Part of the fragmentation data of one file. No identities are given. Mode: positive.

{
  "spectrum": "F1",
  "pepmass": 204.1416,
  "data": {"114.0914": 24, "174.0946": 8, "188.1103": 100, "189.1125": 11, "202.1258": 4, "204.1416": 51}
}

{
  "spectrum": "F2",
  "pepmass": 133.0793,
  "data": {"116.0528": 9, "117.0480": 100, "118.0487": 6, "133.0793": 23}
}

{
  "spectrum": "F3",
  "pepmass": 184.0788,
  "data": {"94.0288": 83, "124.0579": 17, "140.0891": 18, "168.0477": 100, "169.0496": 10, "180.1203": 5, "184.0788": 29}
}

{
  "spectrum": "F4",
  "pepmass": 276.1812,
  "data": {"86.0964": 23, "147.0836": 21, "158.1360": 100, "159.1384": 11, "170.0997": 7, "186.1310": 31, "214.1622": 6, "218.1024": 11, "232.1548": 37, "233.1562": 7, "260.1500": 67, "261.1512": 12, "274.1651": 6, "276.1812": 45}
}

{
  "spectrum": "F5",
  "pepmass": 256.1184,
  "data": {"94.0288": 10, "166.0683": 38, "166.1047": 5, "167.0700": 4, "212.1286": 26, "213.1304": 5, "240.0872": 100, "241.0887": 18, "242.0852": 6, "256.1184": 23}
}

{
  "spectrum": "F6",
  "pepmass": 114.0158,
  "data": {"86.0968": 30, "96.0057": 62, "96.0811": 14, "97.0753": 20, "97.1012": 13, "98.0966": 96, "99.0550": 100, "99.0928": 30, "100.0579": 14, "100.1126": 69, "111.0921": 13, "111.1040": 34, "112.1123": 31, "114.0158": 56}
}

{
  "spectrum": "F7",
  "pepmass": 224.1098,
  "data": {"134.0600": 100, "135.0634": 8, "180.1204": 11, "208.0789": 38, "208.1514": 5, "209.0810": 5, "224.1098": 43}
}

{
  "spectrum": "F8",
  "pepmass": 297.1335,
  "data": {"179.0887": 100, "180.0912": 12, "207.1199": 12, "281.1026": 28, "282.1041": 5, "297.1335": 13}
}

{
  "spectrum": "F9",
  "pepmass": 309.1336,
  "data": {"147.0442": 7, "147.0653": 16, "177.0730": 7, "219.0834": 100, "220.0861": 14, "265.1437": 4, "293.1022": 67, "294.1039": 14, "295.1006": 4, "309.1336": 65}
}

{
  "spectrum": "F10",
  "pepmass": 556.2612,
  "data": {"103.0574": 100, "104.0588": 6, "129.0728": 9, "147.0656": 10, "155.0520": 9, "170.0756": 5, "224.0956": 6, "245.1021": 7, "280.1041": 18, "295.1274": 5, "296.1356": 25, "324.1667": 7, "540.2307": 11, "556.2612": 6}
}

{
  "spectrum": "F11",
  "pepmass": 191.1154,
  "data": {"92.9922": 43, "94.9892": 17, "112.9375": 100, "113.9377": 5, "114.9346": 66, "116.9316": 12, "176.0921": 8}
}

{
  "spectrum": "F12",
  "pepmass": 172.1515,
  "data": {"118.1046": 6, "144.1203": 77, "145.1223": 8, "158.1360": 100, "159.1381": 11, "172.1515": 14}
}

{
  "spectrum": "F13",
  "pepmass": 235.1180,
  "data": {"117.0731": 100, "118.0747": 7, "147.0656": 27, "191.0918": 62, "192.0932": 8, "219.0869": 25}
}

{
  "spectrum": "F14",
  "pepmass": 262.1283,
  "data": {"88.0757": 12, "100.0576": 8, "103.0575": 8, "105.0730": 100, "117.0366": 20, "142.0683": 7, "147.0656": 61, "163.0605": 73, "164.0612": 8, "174.0945": 27, "205.1075": 67, "206.1089": 9, "217.0949": 23, "248.1133": 31}
}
